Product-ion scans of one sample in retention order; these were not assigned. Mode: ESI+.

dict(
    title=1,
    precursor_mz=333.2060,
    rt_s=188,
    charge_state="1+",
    mz=np.array([55.0550, 69.0340, 83.0496, 83.0861, 95.0859, 97.1015, 105.0701, 107.0859, 109.0650, 109.1013, 119.0858, 123.1167, 125.0962, 131.0855, 133.1010, 135.0804, 143.0855, 145.1010, 149.0962, 151.1117, 157.1010, 159.1170, 163.0755, 171.1169, 185.1324, 189.0907, 203.1062, 213.1274, 217.1223, 231.1373, 257.1533, 259.1326, 269.1534, 269.1895, 287.1636, 315.1941]),
    relInt=np.array([24, 45, 29, 16, 8, 15, 16, 21, 12, 18, 18, 8, 100, 14, 17, 18, 14, 61, 9, 19, 15, 22, 15, 15, 47, 43, 23, 26, 34, 33, 22, 21, 17, 33, 16, 21])
)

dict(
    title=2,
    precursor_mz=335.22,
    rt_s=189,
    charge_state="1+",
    mz=np.array([69.0704, 81.0703, 93.0702, 95.0858, 105.0702, 107.0857, 109.1014, 111.0808, 119.0856, 121.1014, 123.0808, 131.0856, 133.1008, 135.0804, 135.1170, 136.0841, 137.0960, 145.1010, 149.0956, 153.0908, 157.1009, 159.1169, 161.0957, 163.1115, 171.1167, 177.1264, 185.1325, 197.1323, 201.1275, 229.1579, 241.1583, 243.1749, 257.1898, 299.2000, 317.2111, 335.2200]),
    relInt=np.array([6, 7, 10, 8, 6, 9, 7, 14, 9, 18, 4, 6, 8, 100, 7, 6, 4, 10, 11, 18, 6, 9, 6, 8, 4, 5, 6, 7, 4, 3, 14, 6, 9, 17, 18, 11])
)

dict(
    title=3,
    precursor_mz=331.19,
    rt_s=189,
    mz=np.array([79.0546, 81.0702, 97.0650, 105.0701, 109.0650, 121.1012, 131.0855, 133.1015, 143.0854, 149.0959, 151.0751, 169.1008, 173.0962, 175.1111, 183.1171, 187.1114, 189.0906, 197.1321, 201.1278, 203.1067, 211.1124, 215.1060, 217.1219, 225.1270, 225.1632, 229.1221, 239.1444, 239.1779, 267.1742, 271.1691, 285.1845, 295.1678, 299.0186, 313.1784, 316.0212, 331.1902]),
    relInt=np.array([23, 32, 27, 12, 100, 23, 13, 13, 12, 22, 11, 12, 13, 11, 29, 24, 27, 22, 22, 30, 22, 12, 73, 11, 33, 24, 12, 12, 35, 11, 74, 13, 61, 32, 30, 38])
)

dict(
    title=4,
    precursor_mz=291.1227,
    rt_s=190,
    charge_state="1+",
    mz=np.array([93.0702, 107.0854, 109.1013, 114.0916, 119.0858, 121.0648, 121.1016, 123.0803, 128.0620, 129.0699, 131.0856, 133.1015, 135.0807, 143.0854, 145.1012, 153.0699, 159.0801, 161.0959, 170.0719, 171.0799, 171.1160, 175.0757, 187.0749, 189.0906, 198.0669, 199.0755, 204.0779, 216.0778, 219.1010, 229.0853, 231.1012, 232.1045, 249.1118, 250.1149, 273.1851, 291.1239]),
    relInt=np.array([2, 3, 3, 3, 4, 2, 3, 3, 3, 3, 11, 4, 2, 8, 3, 2, 17, 8, 14, 11, 3, 2, 26, 12, 7, 7, 11, 22, 3, 2, 69, 3, 100, 7, 9, 23])
)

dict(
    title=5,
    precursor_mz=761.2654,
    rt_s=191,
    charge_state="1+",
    mz=np.array([111.0440, 153.0180, 154.0211, 207.0284, 231.1003, 249.1096, 291.1240, 351.1224, 352.1249]),
    relInt=np.array([2, 100, 5, 2, 4, 4, 10, 2, 2])
)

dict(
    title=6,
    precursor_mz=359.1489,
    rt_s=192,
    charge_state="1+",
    mz=np.array([123.0441, 131.0491, 149.0596, 151.0752, 152.0785, 191.1065, 193.0856, 292.1082, 323.1272]),
    relInt=np.array([12, 12, 17, 100, 4, 3, 3, 3, 3])
)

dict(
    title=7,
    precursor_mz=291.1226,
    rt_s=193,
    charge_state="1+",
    mz=np.array([65.9460, 128.0623, 129.0701, 131.0854, 143.0852, 145.0647, 153.0698, 157.0646, 159.0804, 161.0958, 170.0723, 171.0801, 173.0599, 175.0758, 187.0752, 188.0819, 189.0906, 198.0676, 199.0751, 201.0549, 204.0779, 205.0854, 216.0780, 217.0845, 219.1011, 221.1163, 231.1012, 232.1043, 247.0955, 249.1118, 250.1149, 291.1228]),
    relInt=np.array([2, 3, 3, 7, 6, 3, 4, 4, 23, 7, 16, 13, 3, 3, 28, 3, 12, 9, 9, 3, 9, 2, 27, 5, 4, 4, 68, 5, 2, 100, 7, 33])
)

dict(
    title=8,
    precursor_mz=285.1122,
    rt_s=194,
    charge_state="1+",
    mz=np.array([105.0699, 153.0183, 161.0595, 165.0699, 193.0640, 210.0675, 221.0593, 225.0907, 238.0609, 253.0857, 254.0905, 270.0883, 285.1102]),
    relInt=np.array([3, 3, 14, 4, 6, 3, 23, 30, 5, 100, 13, 4, 11])
)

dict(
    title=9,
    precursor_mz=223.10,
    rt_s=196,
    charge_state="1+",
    mz=np.array([62.0191, 123.0443, 155.9748, 163.0389, 167.0338, 177.0908, 178.0942, 195.1012, 205.0857, 206.0891, 223.0961]),
    relInt=np.array([8, 2, 3, 3, 4, 50, 3, 3, 100, 8, 10])
)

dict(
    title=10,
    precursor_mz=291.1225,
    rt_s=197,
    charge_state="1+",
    mz=np.array([63.9022, 128.0622, 129.0698, 131.0853, 143.0856, 145.0648, 153.0698, 157.0646, 159.0804, 161.0957, 169.0644, 170.0724, 171.0801, 173.0601, 174.0677, 175.0755, 187.0751, 189.0906, 198.0676, 199.0751, 201.0547, 204.0779, 205.0853, 216.0780, 217.0845, 219.1017, 221.1168, 231.1013, 231.1748, 232.1048, 247.0964, 249.1118, 250.1151, 255.1743, 273.1843, 291.1228]),
    relInt=np.array([10, 2, 4, 8, 6, 2, 3, 4, 21, 8, 2, 15, 14, 3, 2, 3, 28, 13, 10, 10, 2, 11, 2, 26, 5, 4, 6, 68, 3, 5, 3, 100, 7, 2, 2, 34])
)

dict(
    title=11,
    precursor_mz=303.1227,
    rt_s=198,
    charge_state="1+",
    mz=np.array([119.0492, 147.0439, 148.0474, 151.0389, 151.0752, 153.0181, 177.0540, 179.0698]),
    relInt=np.array([2, 100, 5, 9, 33, 2, 3, 11])
)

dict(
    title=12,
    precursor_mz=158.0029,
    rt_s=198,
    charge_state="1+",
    mz=np.array([55.9351, 72.9376, 74.9380, 78.9975, 83.0859, 88.9689, 90.9480, 97.0079, 106.9921, 107.9506, 114.9715, 115.9642, 117.9596, 125.0025, 125.9610, 128.9507, 133.9746, 135.9452, 146.9612, 153.9556, 158.0026]),
    relInt=np.array([21, 3, 5, 18, 4, 3, 4, 33, 91, 4, 2, 13, 5, 100, 2, 24, 2, 12, 7, 4, 2])
)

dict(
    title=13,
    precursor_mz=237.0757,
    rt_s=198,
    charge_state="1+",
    mz=np.array([55.9351, 56.0501, 61.0110, 81.0702, 91.0547, 93.0704, 95.0856, 105.0700, 105.9170, 107.0857, 109.0651, 109.1009, 119.0852, 121.1010, 123.0806, 123.1161, 135.0799, 136.9346, 169.9323, 176.0467, 181.0855, 183.9120, 185.9270, 201.9225, 203.9378, 204.0414, 205.0449, 207.0299, 213.9223, 214.9226, 219.1402, 221.0755, 222.0518, 223.0552, 231.9322, 237.0752]),
    relInt=np.array([11, 1, 1, 4, 1, 2, 2, 1, 2, 1, 1, 1, 1, 2, 1, 1, 1, 1, 6, 3, 1, 14, 3, 7, 4, 36, 3, 1, 22, 1, 1, 1, 38, 2, 2, 100])
)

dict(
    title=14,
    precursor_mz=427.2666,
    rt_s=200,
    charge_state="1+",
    mz=np.array([59.9148, 72.9180, 81.0703, 114.0913, 272.2828, 427.2657]),
    relInt=np.array([3, 3, 4, 6, 3, 100])
)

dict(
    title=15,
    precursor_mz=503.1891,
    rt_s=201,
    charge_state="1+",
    mz=np.array([114.0911, 147.9646, 189.0520, 205.0468, 261.0720, 276.0964, 277.1008, 376.7727, 445.2404]),
    relInt=np.array([3, 2, 17, 3, 16, 100, 11, 3, 3])
)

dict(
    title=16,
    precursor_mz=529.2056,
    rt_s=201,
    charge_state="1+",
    mz=np.array([64.8901, 112.1064, 114.0913, 176.7936, 292.8972, 421.1249, 424.1480, 425.1550, 435.1371, 436.1518, 439.1360, 440.1401, 453.1521, 454.1590, 455.1602, 529.2036]),
    relInt=np.array([4, 4, 5, 4, 4, 19, 22, 10, 6, 33, 55, 8, 16, 100, 19, 66])
)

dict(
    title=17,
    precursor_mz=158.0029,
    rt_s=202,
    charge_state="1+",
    mz=np.array([55.9351, 72.9376, 74.9380, 78.9975, 88.9688, 90.9480, 97.0079, 106.9921, 107.9506, 114.9715, 115.9641, 117.9596, 125.0025, 128.9507, 133.9745, 135.9452, 146.9611, 153.9556, 158.0025]),
    relInt=np.array([19, 3, 4, 19, 3, 4, 33, 93, 4, 3, 11, 4, 100, 24, 2, 12, 7, 4, 2])
)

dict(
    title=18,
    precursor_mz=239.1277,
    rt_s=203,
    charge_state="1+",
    mz=np.array([59.0497, 61.0291, 93.0702, 95.0493, 105.0698, 107.0857, 109.1013, 119.0854, 121.0648, 123.0442, 133.1011, 134.1045, 135.1168, 136.1201, 137.0593, 137.0958, 151.1116, 161.0959, 162.0989, 179.1064, 180.1102, 197.1166, 197.1330, 221.1169]),
    relInt=np.array([4, 2, 22, 3, 6, 45, 4, 5, 13, 4, 50, 3, 33, 2, 5, 3, 6, 50, 5, 100, 6, 2, 3, 24])
)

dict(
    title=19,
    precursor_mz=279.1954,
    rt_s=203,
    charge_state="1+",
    mz=np.array([61.0112, 81.0703, 95.0859, 105.0700, 107.0858, 109.1013, 119.0855, 121.1012, 123.1169, 133.1010, 135.0804, 145.1012, 147.1169, 149.0230, 159.1166, 161.1327, 163.1114, 173.1321, 175.1478, 181.1227, 185.1321, 187.1115, 187.1480, 191.1064, 193.1220, 199.1471, 201.1276, 201.1634, 203.1433, 205.1220, 215.1792, 219.1371, 225.1644, 243.1741, 261.1846, 279.1948]),
    relInt=np.array([12, 36, 47, 30, 27, 19, 25, 28, 20, 12, 11, 19, 13, 35, 38, 12, 11, 41, 22, 14, 15, 12, 13, 11, 12, 16, 14, 16, 22, 12, 80, 16, 18, 100, 68, 39])
)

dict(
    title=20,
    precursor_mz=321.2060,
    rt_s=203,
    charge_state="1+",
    mz=np.array([79.0547, 81.0701, 83.0498, 93.0702, 95.0858, 107.0857, 109.1014, 111.0806, 119.0858, 121.1009, 123.1170, 133.1015, 135.0804, 135.1167, 136.0838, 137.0962, 145.1012, 147.1167, 149.0960, 153.0909, 157.1012, 159.1171, 161.1324, 173.1324, 177.1273, 199.1488, 219.1023, 219.1376, 239.1787, 257.1897, 258.1937, 261.1844, 275.0693, 275.2020, 303.0639, 303.1938]),
    relInt=np.array([3, 12, 3, 5, 11, 15, 11, 12, 9, 22, 10, 4, 100, 16, 3, 3, 5, 3, 3, 11, 5, 4, 4, 11, 3, 5, 5, 4, 5, 27, 3, 5, 21, 4, 4, 22])
)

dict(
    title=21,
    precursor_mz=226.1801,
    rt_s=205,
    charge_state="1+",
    mz=np.array([55.0549, 57.0706, 67.0548, 69.0704, 71.0861, 72.0814, 79.0548, 81.0703, 83.0859, 84.0812, 85.0651, 86.0606, 93.0703, 95.0858, 97.0650, 97.1014, 100.0759, 107.0856, 109.1011, 110.0965, 111.0806, 114.0914, 121.1012, 123.1171, 124.1120, 125.0961, 131.0855, 135.1171, 138.1277, 163.1479, 173.1324, 180.1744, 181.1587, 181.1779, 198.1854, 226.1804]),
    relInt=np.array([21, 22, 23, 36, 13, 8, 12, 64, 81, 8, 13, 8, 32, 67, 18, 51, 17, 42, 12, 14, 23, 17, 50, 9, 16, 12, 9, 9, 10, 50, 12, 100, 16, 8, 8, 25])
)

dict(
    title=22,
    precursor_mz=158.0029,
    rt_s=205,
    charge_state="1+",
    mz=np.array([55.9351, 72.9376, 74.9380, 78.9975, 88.9688, 90.9480, 97.0079, 106.9922, 107.9506, 114.9718, 115.9642, 117.9595, 125.0025, 128.9507, 135.9452, 146.9612, 153.9557, 158.0027]),
    relInt=np.array([18, 4, 5, 18, 3, 5, 31, 92, 3, 3, 11, 4, 100, 24, 11, 7, 4, 2])
)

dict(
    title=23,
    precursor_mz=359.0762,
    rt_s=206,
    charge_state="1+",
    mz=np.array([57.0341, 83.0131, 95.0496, 117.0548, 123.0441, 137.0595, 151.0389, 191.0338, 217.0494, 218.0521, 229.0498, 239.0703, 243.0654, 257.0443, 257.0794, 258.0475, 267.0649, 268.0684, 273.0754, 285.0743, 295.0602, 303.0486, 313.0706, 313.1038, 323.0541, 341.0652, 342.0680]),
    relInt=np.array([8, 18, 7, 14, 11, 3, 66, 24, 100, 3, 7, 6, 9, 70, 11, 2, 37, 2, 3, 9, 13, 3, 24, 2, 5, 87, 7])
)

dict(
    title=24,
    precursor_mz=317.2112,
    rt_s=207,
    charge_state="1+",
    mz=np.array([69.0703, 81.0703, 83.0496, 95.0859, 105.0702, 107.0862, 119.0854, 121.1013, 123.0804, 131.0859, 133.1012, 135.0803, 143.0854, 145.1011, 147.0803, 149.0956, 151.1117, 157.1011, 159.1168, 161.0961, 171.1168, 173.0959, 173.1322, 175.1115, 179.1065, 187.1481, 189.1272, 197.1329, 201.1270, 215.1427, 247.1690, 255.1738, 271.1693, 273.1848, 299.2009, 317.2108]),
    relInt=np.array([27, 21, 33, 31, 19, 23, 25, 21, 17, 26, 22, 60, 16, 30, 18, 24, 42, 23, 32, 31, 19, 30, 29, 43, 27, 33, 31, 21, 37, 54, 29, 29, 32, 46, 18, 100])
)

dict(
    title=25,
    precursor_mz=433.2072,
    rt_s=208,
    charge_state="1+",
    mz=np.array([55.0549, 83.0495, 83.0859, 101.0599, 111.0442, 113.0596, 127.0753, 129.0543, 137.0597, 155.0700, 156.0733, 173.0806, 217.1066]),
    relInt=np.array([7, 10, 3, 3, 23, 2, 7, 3, 2, 100, 4, 20, 9])
)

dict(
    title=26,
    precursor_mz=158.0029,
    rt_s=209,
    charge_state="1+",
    mz=np.array([55.9351, 72.9377, 74.9381, 78.9975, 88.9689, 90.9481, 97.0079, 106.9922, 107.9507, 114.9718, 115.9643, 117.9348, 117.9597, 125.0026, 128.9508, 135.9453, 146.9612, 153.9558, 158.0027]),
    relInt=np.array([20, 4, 4, 19, 3, 4, 30, 100, 4, 2, 12, 2, 5, 99, 21, 13, 6, 3, 2])
)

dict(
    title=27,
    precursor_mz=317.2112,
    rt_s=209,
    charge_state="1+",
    mz=np.array([69.0705, 81.0703, 83.0495, 95.0859, 105.0703, 107.0857, 109.1016, 119.0860, 123.0803, 123.1169, 131.0855, 133.1015, 135.0805, 137.0959, 145.1013, 147.0802, 151.1116, 157.1012, 159.1164, 161.0959, 167.1068, 171.1161, 173.1324, 175.1116, 177.0907, 179.1066, 183.1166, 189.1277, 201.1274, 215.1432, 247.1694, 255.1740, 271.1687, 273.1844, 299.2004, 317.2107]),
    relInt=np.array([17, 7, 10, 9, 14, 9, 9, 12, 7, 8, 9, 9, 28, 8, 11, 10, 23, 10, 15, 8, 8, 11, 17, 23, 8, 18, 10, 14, 20, 15, 22, 17, 15, 33, 8, 100])
)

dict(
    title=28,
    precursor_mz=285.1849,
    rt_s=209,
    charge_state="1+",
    mz=np.array([81.0704, 93.0703, 95.0859, 105.0702, 107.0858, 119.0857, 121.1013, 131.0856, 133.1011, 143.0855, 145.1011, 147.1168, 155.0853, 157.1011, 159.1167, 161.1324, 169.1011, 171.1167, 173.1324, 183.1168, 185.1326, 195.1173, 197.1323, 199.1481, 203.1065, 207.1167, 211.1123, 211.1479, 223.1480, 225.1296, 225.1636, 229.1222, 239.1791, 249.1635, 267.1742, 285.1847]),
    relInt=np.array([3, 3, 4, 4, 5, 8, 2, 3, 3, 3, 5, 3, 3, 4, 3, 2, 4, 5, 7, 4, 2, 2, 4, 10, 2, 2, 2, 2, 2, 2, 8, 2, 5, 4, 11, 100])
)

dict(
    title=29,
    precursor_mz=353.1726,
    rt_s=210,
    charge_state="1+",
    mz=np.array([309.1823, 310.1870, 353.1720]),
    relInt=np.array([100, 8, 50])
)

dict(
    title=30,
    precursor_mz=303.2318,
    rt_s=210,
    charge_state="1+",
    mz=np.array([69.0704, 81.0704, 83.0495, 93.0702, 95.0860, 97.0651, 107.0858, 109.1013, 119.0858, 121.1014, 123.1169, 133.1014, 135.0804, 135.1169, 137.0960, 145.1010, 147.1168, 151.1117, 159.1165, 161.1321, 163.1118, 173.1324, 177.1273, 177.1638, 187.1480, 189.1631, 201.1636, 203.1425, 205.1585, 206.1655, 207.1739, 243.2101, 245.1893, 259.2057, 285.2209, 303.2312]),
    relInt=np.array([29, 49, 33, 33, 81, 53, 64, 70, 48, 68, 43, 44, 43, 39, 63, 31, 62, 33, 47, 38, 28, 45, 41, 30, 38, 37, 43, 35, 47, 30, 37, 67, 32, 66, 91, 100])
)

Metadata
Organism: Euphorbiaceae
Mass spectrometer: Q-Exactive Plus
Preparation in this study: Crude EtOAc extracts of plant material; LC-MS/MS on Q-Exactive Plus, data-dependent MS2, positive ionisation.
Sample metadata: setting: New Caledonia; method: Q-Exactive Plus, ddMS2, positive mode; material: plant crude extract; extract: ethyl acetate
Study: New Caledonian Euphorbiaceae part2
Repository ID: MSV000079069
